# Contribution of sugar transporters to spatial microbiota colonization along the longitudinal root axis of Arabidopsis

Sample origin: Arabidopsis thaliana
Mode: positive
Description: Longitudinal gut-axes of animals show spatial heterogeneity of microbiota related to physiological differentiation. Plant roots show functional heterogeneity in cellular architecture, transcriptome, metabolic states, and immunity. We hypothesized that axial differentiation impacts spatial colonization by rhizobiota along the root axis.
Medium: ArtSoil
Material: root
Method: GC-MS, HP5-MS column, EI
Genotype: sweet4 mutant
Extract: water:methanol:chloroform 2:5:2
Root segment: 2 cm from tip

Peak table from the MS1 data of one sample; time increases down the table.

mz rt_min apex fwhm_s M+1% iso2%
94.6 5.11 1.2e4 2 - -
99.0 5.11 6.0e3 2 - -
157.0 5.11 5.9e3 1 - -
141.0 5.11 5.4e3 1 - -
138.0 5.11 1.2e4 1 - -
166.0 5.11 1.2e4 1 14 7
208.0 5.11 9.2e3 1 23 9
115.0 5.11 6.2e3 2 - -
121.0 5.11 4.3e3 2 - -
139.0 5.11 3.5e3 1 - -
122.9 5.11 2.3e3 1 - -
194.0 5.11 1.6e3 1 - -
237.0 5.11 1.7e3 1 - -
221.1 5.17 2.9e3 1 - -
235.0 5.17 1.8e3 1 21 -
173.0 5.21 3.0e3 1 - -
178.0 5.23 1.5e3 1 - -
204.1 5.28 5.3e3 1 - -
189.0 5.28 2.8e3 1 23 -
159.1 5.29 9.6e3 1 20 10
145.0 5.29 1.8e3 2 - -
90.0 5.30 8.6e3 1 - -
112.0 5.30 3.4e3 2 - -
116.0 5.30 3.0e3 2 - -
220.0 5.30 2.5e3 1 - -
198.0 5.30 2.4e3 1 - -
96.0 5.33 7.0e3 1 - -
102.0 5.33 3.8e3 4 - -
111.0 5.33 3.0e3 2 - -
217.0 5.33 2.3e3 2 - -
123.0 5.33 1.0e4 1 - -
177.1 5.33 9.3e3 1 19 -
216.0 5.33 8.7e3 1 - -
125.0 5.33 8.5e3 1 - -
156.0 5.33 8.0e3 1 - -
137.0 5.33 6.5e3 1 18 -
124.0 5.33 4.6e3 1 - -
231.0 5.33 4.0e3 1 22 9
181.0 5.33 2.5e3 1 20 -
228.0 5.34 1.6e3 1 - -
101.0 5.35 5.2e3 9 - -
129.0 5.36 1.8e3 2 - -
251.0 5.37 2.7e3 1 18 18
95.0 5.37 2.2e3 2 - -
267.0 5.37 1.9e3 2 23 -
145.0 5.37 1.8e3 3 - -
262.1 5.38 1.0e4 1 - -
189.0 5.38 7.7e3 1 - -
159.1 5.38 6.1e3 2 - -
249.0 5.38 4.9e3 1 28 -
174.0 5.38 3.1e3 1 - -
190.0 5.38 2.0e3 1 - -
225.0 5.38 1.4e3 2 - -
140.0 5.38 2.6e3 1 - -
247.0 5.38 1.8e3 2 - -
216.0 5.42 3.4e3 1 - -
99.0 5.42 2.6e3 2 - -
144.0 5.43 3.5e3 8 - -
84.1 5.48 6.8e3 2 - -
99.1 5.48 6.5e3 1 - -
142.1 5.48 5.7e3 1 - -
98.1 5.48 4.5e3 2 - -
112.1 5.48 2.3e3 2 - -
81.0 5.49 8.2e3 2 - -
155.0 5.49 8.1e3 1 19 10
170.0 5.49 1.9e3 1 - -
235.1 5.50 3.2e3 1 - -
161.0 5.50 2.3e3 1 - -
117.0 5.51 8.5e3 2 - -
89.0 5.52 6.4e3 3 - -
128.1 5.54 6.7e3 2 - -
83.0 5.54 2.7e3 3 - -
251.0 5.55 1.5e3 1 24 24
95.0 5.57 1.7e3 4 - -
208.0 5.59 1.7e3 3 - -
248.9 5.59 2.5e3 2 - -
144.0 5.59 1.6e3 2 - -
129.1 5.60 2.3e3 1 - -
157.0 5.60 1.9e3 1 - -
265.0 5.61 3.1e3 1 26 27
82.0 5.63 2.1e3 1 - -
85.1 5.64 1.1e4 2 - -
84.1 5.64 5.5e3 2 - -
98.1 5.64 2.9e3 2 - -
89.0 5.64 7.4e3 2 - -
104.0 5.64 7.3e3 2 - -
160.0 5.69 1.6e3 1 - -
84.1 5.69 3.5e3 2 - -
137.0 5.71 1.4e3 1 - -
154.9 5.71 2.0e3 2 - -
220.0 5.71 1.5e3 1 - -
212.0 5.71 1.3e3 1 - -
163.0 5.72 2.5e3 1 20 -
167.0 5.72 2.5e3 1 - -
156.1 5.72 1.7e3 2 - -
113.1 5.73 6.9e3 2 - -
112.1 5.73 3.8e3 1 - -
129.1 5.74 4.3e3 4 - -
98.1 5.77 4.4e3 2 - -
83.0 5.77 2.1e3 2 - -
99.1 5.77 5.7e3 1 - -
190.1 5.79 1.9e3 3 - -
116.0 5.81 1.9e3 5 - -
251.0 5.81 3.3e3 1 - -
98.0 5.81 3.4e3 3 - -
151.0 5.82 2.1e3 2 - -
150.0 5.83 4.0e3 2 - -
160.0 5.83 1.8e3 1 20 -
175.1 5.83 5.1e3 2 23 9
219.1 5.85 2.4e3 2 20 -
179.0 5.87 1.7e3 2 - -
241.0 5.91 3.5e3 1 12 -
122.0 5.91 1.1e4 1 13 10
197.0 5.91 3.5e3 1 19 -
120.0 5.91 2.9e3 2 - -
83.0 5.91 2.6e3 3 - -
99.0 5.91 1.8e3 2 - -
97.0 5.91 4.6e3 2 - -
66.9 5.91 3.0e3 21 - -
137.0 5.91 2.6e3 1 - -
92.0 5.91 2.6e3 2 - -
95.0 5.91 1.8e3 2 - -
138.0 5.91 1.6e3 2 - -
140.0 5.92 2.1e3 2 - -
181.1 5.92 7.8e3 2 12 -
112.0 5.92 3.5e3 2 - -
139.0 5.92 2.1e3 2 - -
180.0 5.92 1.6e3 1 - -
176.9 5.94 2.4e3 2 - -
191.0 5.94 1.1e4 2 19 -
279.1 5.94 7.0e3 1 28 30
193.0 5.94 3.8e3 2 - -
189.0 5.94 3.6e3 1 - -
247.0 5.94 3.5e3 1 - -
263.0 5.94 2.3e3 1 - -
205.0 5.94 1.3e3 2 - -
265.0 5.95 2.4e3 1 18 22
154.0 5.96 7.1e3 1 18 9
171.1 5.97 3.5e3 1 17 -
113.1 5.97 4.6e3 2 - -
115.0 5.97 3.8e3 3 - -
217.1 5.99 1.3e3 2 - -
157.0 6.02 1.4e3 1 - -
174.0 6.06 8.1e3 1 16 -
89.0 6.07 3.4e3 3 - -
228.0 6.07 4.8e3 1 17 8
95.0 6.08 2.0e3 2 - -
128.1 6.08 5.4e3 2 - -
97.1 6.08 4.9e3 2 - -
129.0 6.08 1.6e3 4 - -
98.0 6.10 3.1e3 2 - -
151.0 6.11 7.7e3 1 17 9
166.0 6.11 2.4e3 1 - -
84.1 6.11 7.3e3 2 - -
99.0 6.11 3.2e3 2 - -
83.0 6.11 2.2e3 2 - -
113.1 6.12 6.6e3 2 - -
170.1 6.12 1.4e3 2 - -
174.1 6.13 8.5e3 1 20 11
112.1 6.14 3.1e3 3 - -
189.0 6.14 5.2e3 2 22 -
205.0 6.14 2.2e3 1 - -
211.0 6.14 1.3e3 2 - -
279.1 6.15 8.1e3 1 - -
193.0 6.15 5.5e3 1 20 15
247.0 6.15 4.2e3 1 - -
263.0 6.15 3.1e3 1 27 -
177.0 6.15 3.1e3 2 23 -
265.0 6.15 2.8e3 2 22 25
140.0 6.15 2.8e3 2 - -
280.0 6.15 2.6e3 1 - -
281.0 6.15 1.9e3 2 - -
247.9 6.15 1.6e3 1 - -
249.0 6.15 1.6e3 1 - -
162.9 6.15 1.3e3 1 - -
190.0 6.15 1.4e3 1 - -
145.0 6.15 2.8e3 2 - -
187.0 6.16 2.9e3 2 22 -
256.0 6.16 1.7e3 1 21 -
198.0 6.16 1.5e3 1 - -
84.0 6.18 2.8e3 2 - -
99.0 6.18 1.7e3 2 - -
85.1 6.18 7.9e3 2 - -
102.0 6.19 4.2e3 2 - -
116.0 6.19 2.7e3 2 - -
88.0 6.20 1.1e4 2 - -
101.0 6.20 4.7e3 2 - -
66.9 6.20 3.6e3 3 - -
175.0 6.20 1.7e3 1 - -
203.0 6.20 1.8e3 1 - -
129.0 6.20 3.7e3 3 - -
128.0 6.23 2.9e3 4 - -
174.1 6.25 7.0e3 1 18 9
189.0 6.25 1.3e3 1 23 -
285.0 6.25 1.9e3 1 26 -
221.0 6.27 2.8e3 2 27 19
197.0 6.27 2.3e3 2 - -
251.0 6.28 2.0e3 2 26 -
83.1 6.28 1.9e3 1 - -
145.0 6.29 2.3e3 2 - -
